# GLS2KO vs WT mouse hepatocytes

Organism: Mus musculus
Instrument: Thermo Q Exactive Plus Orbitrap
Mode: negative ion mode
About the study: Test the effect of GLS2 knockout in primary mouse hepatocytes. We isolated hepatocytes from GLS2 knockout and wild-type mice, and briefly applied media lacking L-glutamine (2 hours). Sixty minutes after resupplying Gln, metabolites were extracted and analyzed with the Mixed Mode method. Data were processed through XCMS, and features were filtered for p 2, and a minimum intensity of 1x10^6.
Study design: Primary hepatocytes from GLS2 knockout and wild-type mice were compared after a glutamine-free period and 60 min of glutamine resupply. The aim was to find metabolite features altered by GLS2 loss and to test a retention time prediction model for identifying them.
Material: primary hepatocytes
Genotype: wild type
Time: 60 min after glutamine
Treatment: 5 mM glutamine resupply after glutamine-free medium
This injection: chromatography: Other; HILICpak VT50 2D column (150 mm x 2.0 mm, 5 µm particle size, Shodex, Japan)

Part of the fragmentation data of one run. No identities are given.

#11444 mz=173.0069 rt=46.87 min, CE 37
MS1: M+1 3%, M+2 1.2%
'154.9476' '408' / '75.0088' '1000'

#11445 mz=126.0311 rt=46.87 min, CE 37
'87.3966' '1000' / '78.3674' '877' / '74.0493' '707'

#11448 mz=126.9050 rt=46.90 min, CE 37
'126.9051' '1000'

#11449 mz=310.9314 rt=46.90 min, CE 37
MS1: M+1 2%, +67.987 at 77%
'174.9561' '1000' / '146.9616' '493' / '121.8434' '89' / '66.2397' '89' / '56.2445' '89' / '52.2901' '88' / '50.4252' '92'

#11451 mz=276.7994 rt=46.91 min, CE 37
'276.7996' '866' / '126.9052' '1000' / '71.2373' '98'

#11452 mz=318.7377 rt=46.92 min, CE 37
'318.7376' '1000' / '225.4958' '36' / '126.9051' '260' / '83.4935' '40' / '76.9776' '37' / '66.4122' '38' / '54.3161' '42' / '53.7775' '38'

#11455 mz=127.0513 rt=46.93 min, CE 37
'126.9052' '1000'

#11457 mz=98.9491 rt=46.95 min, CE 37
'98.9490' '1000' / '82.9540' '38' / '80.0368' '24' / '73.0606' '44'

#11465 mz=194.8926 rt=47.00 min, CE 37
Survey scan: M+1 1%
'126.9051' '1000'

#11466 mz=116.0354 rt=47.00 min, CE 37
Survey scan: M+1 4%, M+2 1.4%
'87.1041' '940' / '86.0892' '1000' / '54.9240' '726'

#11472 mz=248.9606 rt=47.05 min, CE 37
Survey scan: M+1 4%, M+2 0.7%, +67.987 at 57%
'143.6106' '96' / '129.7752' '106' / '112.9927' '128' / '112.9857' '1000' / '85.8205' '98' / '76.8285' '105' / '72.1964' '226' / '55.5317' '125' / '52.5677' '88' / '50.5667' '105'

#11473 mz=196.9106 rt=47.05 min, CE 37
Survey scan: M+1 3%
'196.9111' '213' / '179.4105' '43' / '126.9051' '1000' / '66.6817' '41'

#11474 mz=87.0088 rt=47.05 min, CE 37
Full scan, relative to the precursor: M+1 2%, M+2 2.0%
'71.8759' '1000' / '60.3762' '913'

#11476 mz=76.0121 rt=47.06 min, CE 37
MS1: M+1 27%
'76.0122' '1000' / '63.2999' '148'

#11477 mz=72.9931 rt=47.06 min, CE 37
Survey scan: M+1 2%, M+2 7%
'72.9931' '1000' / '64.8307' '754' / '64.0600' '769' / '55.1866' '744'

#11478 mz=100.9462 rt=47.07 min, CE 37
'100.9463' '1000' / '78.8003' '63' / '63.2683' '54' / '59.7209' '55'

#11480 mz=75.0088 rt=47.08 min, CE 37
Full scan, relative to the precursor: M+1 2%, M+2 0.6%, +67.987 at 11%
'75.0088' '1000' / '72.9931' '80'

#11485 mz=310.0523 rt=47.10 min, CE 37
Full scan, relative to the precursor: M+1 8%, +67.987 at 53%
'209.8254' '142' / '117.1481' '115' / '102.0557' '502' / '70.9841' '1000'

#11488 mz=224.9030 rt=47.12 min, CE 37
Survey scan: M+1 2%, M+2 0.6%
'126.9052' '1000'

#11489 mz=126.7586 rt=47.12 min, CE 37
'127.0517' '6' / '126.9052' '1000'

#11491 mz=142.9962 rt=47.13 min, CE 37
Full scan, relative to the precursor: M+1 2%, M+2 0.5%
'130.1719' '67' / '90.5197' '65' / '80.6996' '62' / '75.0087' '1000' / '64.2776' '67' / '62.7268' '57' / '59.9408' '63'

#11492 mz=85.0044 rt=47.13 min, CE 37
'72.7823' '1000' / '63.8514' '663' / '52.3891' '727'

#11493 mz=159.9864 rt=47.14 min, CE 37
'147.0421' '107' / '86.8960' '99' / '76.9065' '95' / '61.9882' '1000'

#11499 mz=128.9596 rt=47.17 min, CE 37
'52.3701' '1000'

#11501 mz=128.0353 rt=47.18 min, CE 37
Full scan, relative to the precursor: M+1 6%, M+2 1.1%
'128.0354' '1000' / '72.3765' '193' / '59.3107' '149' / '57.3966' '154' / '53.5601' '151' / '51.8854' '149'

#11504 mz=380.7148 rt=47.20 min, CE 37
'380.7152' '61' / '350.2320' '40' / '126.9052' '1000'

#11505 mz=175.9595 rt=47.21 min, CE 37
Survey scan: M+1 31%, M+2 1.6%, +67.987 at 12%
'152.3835' '590' / '149.3302' '666' / '147.9645' '1000' / '119.1195' '591' / '88.9866' '523' / '80.4744' '564' / '56.4432' '504'

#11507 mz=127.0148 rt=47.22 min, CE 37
'126.9051' '1000'

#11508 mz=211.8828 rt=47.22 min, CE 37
'211.8823' '84' / '142.9325' '56' / '126.9053' '1000' / '93.9603' '49'

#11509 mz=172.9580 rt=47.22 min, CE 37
'154.9475' '320' / '75.0088' '1000'

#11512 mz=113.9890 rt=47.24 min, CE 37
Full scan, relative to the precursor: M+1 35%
'102.0954' '984' / '101.9519' '979' / '88.0167' '864' / '77.3433' '958' / '74.7891' '827' / '69.2369' '1000' / '61.4252' '843'

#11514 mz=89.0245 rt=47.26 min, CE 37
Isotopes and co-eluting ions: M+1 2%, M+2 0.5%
'89.0244' '1000' / '86.7246' '87' / '78.2582' '79' / '72.8017' '123' / '72.7981' '90' / '51.1426' '72'

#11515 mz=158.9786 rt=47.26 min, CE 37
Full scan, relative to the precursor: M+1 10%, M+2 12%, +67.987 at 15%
'130.9837' '1000' / '102.9889' '698' / '73.1866' '396' / '70.7130' '390' / '62.0170' '430' / '61.1691' '406'

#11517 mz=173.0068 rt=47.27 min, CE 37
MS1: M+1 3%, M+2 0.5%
'154.9474' '368' / '75.0088' '1000'

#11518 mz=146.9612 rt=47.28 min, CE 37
'142.8082' '882' / '121.5679' '1000' / '88.8688' '800' / '69.2210' '731' / '61.6564' '765'

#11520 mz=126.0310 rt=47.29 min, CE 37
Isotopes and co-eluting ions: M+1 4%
'126.0313' '544' / '101.8236' '544' / '94.9298' '532' / '86.6293' '544' / '72.4108' '1000'

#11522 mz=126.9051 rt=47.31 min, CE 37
'126.9051' '1000'

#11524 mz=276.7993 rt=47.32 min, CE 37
'276.7994' '756' / '126.9051' '1000'

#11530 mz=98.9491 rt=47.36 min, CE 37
'98.9492' '1000' / '94.3625' '21' / '91.3883' '20' / '72.3955' '33'

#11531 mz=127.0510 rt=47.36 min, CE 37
'126.9052' '1000'

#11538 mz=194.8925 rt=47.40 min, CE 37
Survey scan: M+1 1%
'126.9052' '1000'

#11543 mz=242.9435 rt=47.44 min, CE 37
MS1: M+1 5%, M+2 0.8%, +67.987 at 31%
'174.9565' '1000' / '146.9619' '521' / '118.9664' '118' / '112.0111' '59' / '80.9108' '63' / '69.9818' '52'

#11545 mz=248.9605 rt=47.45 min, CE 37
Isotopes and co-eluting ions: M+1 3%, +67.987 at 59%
'146.7095' '84' / '123.6243' '93' / '112.9857' '1000' / '99.9787' '100' / '97.3841' '134' / '71.2478' '493' / '67.0295' '76' / '62.4451' '75' / '57.5803' '86' / '50.5856' '78'

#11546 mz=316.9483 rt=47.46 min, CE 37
'149.5923' '80' / '126.9052' '1000' / '112.9861' '689' / '111.4749' '82' / '62.6798' '74'

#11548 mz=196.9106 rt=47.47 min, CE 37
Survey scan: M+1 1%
'196.9102' '153' / '126.9051' '1000'

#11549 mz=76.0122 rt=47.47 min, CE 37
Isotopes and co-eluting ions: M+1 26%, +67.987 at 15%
'76.0122' '1000' / '73.4807' '195' / '59.5136' '150'

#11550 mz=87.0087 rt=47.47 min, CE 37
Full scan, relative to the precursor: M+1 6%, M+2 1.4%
'80.8545' '911' / '74.6927' '1000' / '73.7168' '848' / '70.5789' '900'

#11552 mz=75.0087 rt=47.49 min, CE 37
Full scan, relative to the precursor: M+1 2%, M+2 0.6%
'75.0088' '1000' / '72.9932' '67'

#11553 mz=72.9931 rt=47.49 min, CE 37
'72.9933' '914' / '70.6073' '900' / '62.8064' '851' / '56.7228' '967' / '56.1114' '936' / '55.1054' '1000' / '53.0821' '926' / '52.4924' '852' / '51.7859' '892' / '50.3414' '912'

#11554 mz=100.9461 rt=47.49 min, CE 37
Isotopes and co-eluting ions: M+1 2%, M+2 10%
'100.9463' '1000' / '96.9233' '77' / '73.0869' '80' / '64.1465' '77'

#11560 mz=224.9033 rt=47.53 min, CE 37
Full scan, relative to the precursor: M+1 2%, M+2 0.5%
'126.9052' '1000'

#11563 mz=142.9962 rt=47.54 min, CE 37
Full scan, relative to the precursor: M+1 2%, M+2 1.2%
'88.3565' '48' / '75.0087' '1000' / '72.3997' '92' / '66.5445' '46' / '58.8975' '50' / '57.4275' '41' / '55.6055' '44'

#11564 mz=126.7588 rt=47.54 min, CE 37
'127.0488' '7' / '126.9051' '1000'

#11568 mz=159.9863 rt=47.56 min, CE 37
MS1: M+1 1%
'106.8741' '103' / '94.8900' '76' / '71.0086' '475' / '61.9883' '1000'

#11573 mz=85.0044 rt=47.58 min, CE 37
'63.5222' '1000' / '51.9641' '963'

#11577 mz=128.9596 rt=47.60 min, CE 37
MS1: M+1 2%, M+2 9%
'106.9946' '989' / '98.6095' '923' / '77.4892' '981' / '64.4186' '965' / '63.2315' '886' / '59.1119' '926' / '53.4400' '1000'

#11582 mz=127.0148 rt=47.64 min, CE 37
'126.9052' '1000'

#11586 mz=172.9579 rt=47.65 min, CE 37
'154.9475' '341' / '75.0088' '1000'

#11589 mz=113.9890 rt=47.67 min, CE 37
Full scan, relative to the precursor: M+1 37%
'111.9112' '807' / '106.9434' '945' / '103.7964' '1000' / '90.1782' '742' / '90.1728' '838' / '63.6333' '891' / '62.9536' '802' / '55.2517' '706'

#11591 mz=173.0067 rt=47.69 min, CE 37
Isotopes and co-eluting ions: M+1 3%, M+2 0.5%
'154.9476' '441' / '75.0088' '1000'

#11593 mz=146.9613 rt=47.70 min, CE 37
'144.8018' '732' / '95.3561' '754' / '91.4922' '766' / '72.4160' '841' / '72.4126' '1000' / '66.3462' '712'

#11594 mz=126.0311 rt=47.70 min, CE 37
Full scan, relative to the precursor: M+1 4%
'90.0897' '917' / '80.8655' '873' / '72.9436' '1000' / '55.3510' '971'

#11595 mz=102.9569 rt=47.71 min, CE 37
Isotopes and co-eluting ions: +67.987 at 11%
'101.4259' '659' / '92.4641' '835' / '83.7111' '717' / '76.5771' '1000' / '73.9991' '614' / '60.6141' '640' / '58.8974' '604' / '57.2138' '672'

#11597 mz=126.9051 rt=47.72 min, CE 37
'126.9051' '1000'

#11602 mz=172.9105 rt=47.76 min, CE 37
'154.9476' '359' / '75.0088' '1000'

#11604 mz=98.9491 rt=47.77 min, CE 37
'98.9491' '1000' / '71.2358' '81' / '71.1613' '26' / '64.4156' '24' / '55.2689' '25' / '52.7242' '23' / '50.6831' '26'

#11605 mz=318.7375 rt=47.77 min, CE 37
'318.7376' '1000' / '244.7255' '39' / '185.9126' '35' / '126.9053' '302'

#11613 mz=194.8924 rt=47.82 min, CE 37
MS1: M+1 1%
'126.9052' '1000'

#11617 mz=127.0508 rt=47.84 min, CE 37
'126.9052' '1000'

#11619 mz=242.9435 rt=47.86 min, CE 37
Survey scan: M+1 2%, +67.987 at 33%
'182.9801' '77' / '174.9565' '1000' / '146.9612' '605' / '118.9666' '262'

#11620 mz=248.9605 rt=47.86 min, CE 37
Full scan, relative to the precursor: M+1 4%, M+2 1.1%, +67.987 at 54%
'173.6815' '70' / '112.9860' '1000' / '98.9491' '92' / '68.7062' '73' / '68.2188' '78' / '60.2061' '98' / '57.7654' '69'

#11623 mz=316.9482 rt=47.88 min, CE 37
'126.9050' '1000' / '112.9857' '658' / '79.2454' '55' / '77.3870' '59' / '57.4050' '59'

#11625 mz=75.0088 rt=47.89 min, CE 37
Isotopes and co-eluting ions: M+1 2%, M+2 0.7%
'75.0088' '1000' / '72.9931' '67'

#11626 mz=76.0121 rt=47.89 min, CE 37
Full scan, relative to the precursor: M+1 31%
'76.0122' '1000' / '75.9401' '158'

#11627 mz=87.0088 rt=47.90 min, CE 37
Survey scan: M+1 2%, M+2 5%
'61.2686' '996' / '56.7947' '943' / '56.5651' '932' / '54.6045' '1000'

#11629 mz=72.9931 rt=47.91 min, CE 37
'59.2955' '999' / '53.6726' '1000' / '50.2877' '975'

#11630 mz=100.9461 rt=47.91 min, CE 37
'100.9459' '1000' / '66.6301' '73'

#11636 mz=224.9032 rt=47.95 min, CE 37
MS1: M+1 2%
'126.9051' '1000'

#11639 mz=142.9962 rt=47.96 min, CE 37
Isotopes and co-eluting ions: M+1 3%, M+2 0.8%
'137.0468' '71' / '108.2720' '64' / '103.8406' '63' / '75.2346' '57' / '75.0088' '1000' / '74.2811' '59' / '72.1289' '70' / '72.1256' '113' / '59.3168' '62'

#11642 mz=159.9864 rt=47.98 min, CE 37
'131.8080' '74' / '97.6574' '93' / '76.4793' '89' / '75.0086' '107' / '71.6995' '74' / '61.9882' '1000' / '58.4418' '76' / '56.6444' '70' / '52.8766' '74'

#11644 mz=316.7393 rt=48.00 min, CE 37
'316.7396' '1000' / '126.9052' '181' / '112.9858' '134' / '80.0765' '15'

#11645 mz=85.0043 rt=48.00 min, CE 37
'85.0045' '679' / '72.4020' '1000' / '61.0611' '447'

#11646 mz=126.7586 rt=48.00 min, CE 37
'126.9052' '1000'

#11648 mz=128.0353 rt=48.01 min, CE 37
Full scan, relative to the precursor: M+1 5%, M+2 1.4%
'128.0352' '1000' / '118.3229' '152' / '114.5744' '149' / '106.4182' '162' / '94.7557' '164' / '88.2250' '202' / '82.2265' '187' / '79.1539' '166' / '71.2839' '580' / '52.7735' '167'

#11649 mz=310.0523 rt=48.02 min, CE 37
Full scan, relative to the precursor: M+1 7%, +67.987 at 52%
'170.0441' '255' / '102.0560' '201' / '98.9599' '137' / '71.0107' '1000'

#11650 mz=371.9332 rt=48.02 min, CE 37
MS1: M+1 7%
'126.9050' '1000' / '102.5500' '139' / '79.0149' '139' / '68.7478' '141'

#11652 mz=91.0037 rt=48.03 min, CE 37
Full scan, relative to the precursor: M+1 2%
'72.2694' '1000' / '51.3116' '545'

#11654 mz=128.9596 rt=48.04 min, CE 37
'80.4793' '1000'

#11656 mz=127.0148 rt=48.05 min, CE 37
'126.9052' '1000'

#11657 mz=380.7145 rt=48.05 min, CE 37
'126.9053' '1000' / '70.9858' '193' / '70.9817' '59'

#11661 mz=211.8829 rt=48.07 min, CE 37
'126.9052' '1000' / '72.5448' '67' / '66.7237' '41' / '63.8586' '40' / '54.9732' '42'

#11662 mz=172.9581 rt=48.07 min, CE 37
'154.9476' '340' / '75.0088' '1000'

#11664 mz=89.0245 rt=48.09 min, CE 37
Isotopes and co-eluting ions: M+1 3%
'89.0246' '1000' / '87.3972' '102'

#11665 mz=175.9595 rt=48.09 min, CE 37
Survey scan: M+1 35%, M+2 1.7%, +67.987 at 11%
'147.9650' '1000' / '120.7639' '217' / '97.5566' '220' / '72.8026' '315' / '57.6801' '188'

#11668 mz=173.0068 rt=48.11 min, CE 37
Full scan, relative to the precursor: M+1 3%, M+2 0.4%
'154.9477' '389' / '75.0089' '1000'

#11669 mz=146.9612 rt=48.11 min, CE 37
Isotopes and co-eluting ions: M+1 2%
'145.2457' '812' / '141.9471' '846' / '127.7372' '892' / '123.4817' '882' / '122.4996' '961' / '103.2122' '833' / '98.8273' '934' / '70.5155' '1000' / '66.4768' '859' / '51.5965' '939'

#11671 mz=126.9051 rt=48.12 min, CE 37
'126.9051' '1000'

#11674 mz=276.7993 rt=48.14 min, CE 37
'276.7994' '849' / '126.9050' '1000' / '71.4744' '68'

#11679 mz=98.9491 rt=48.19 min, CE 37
'98.9491' '1000' / '90.6666' '26' / '82.9541' '31' / '55.8930' '22' / '51.3894' '22' / '50.5957' '23'

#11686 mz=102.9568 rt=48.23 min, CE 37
'67.6269' '927' / '58.9622' '1000' / '54.8627' '975'
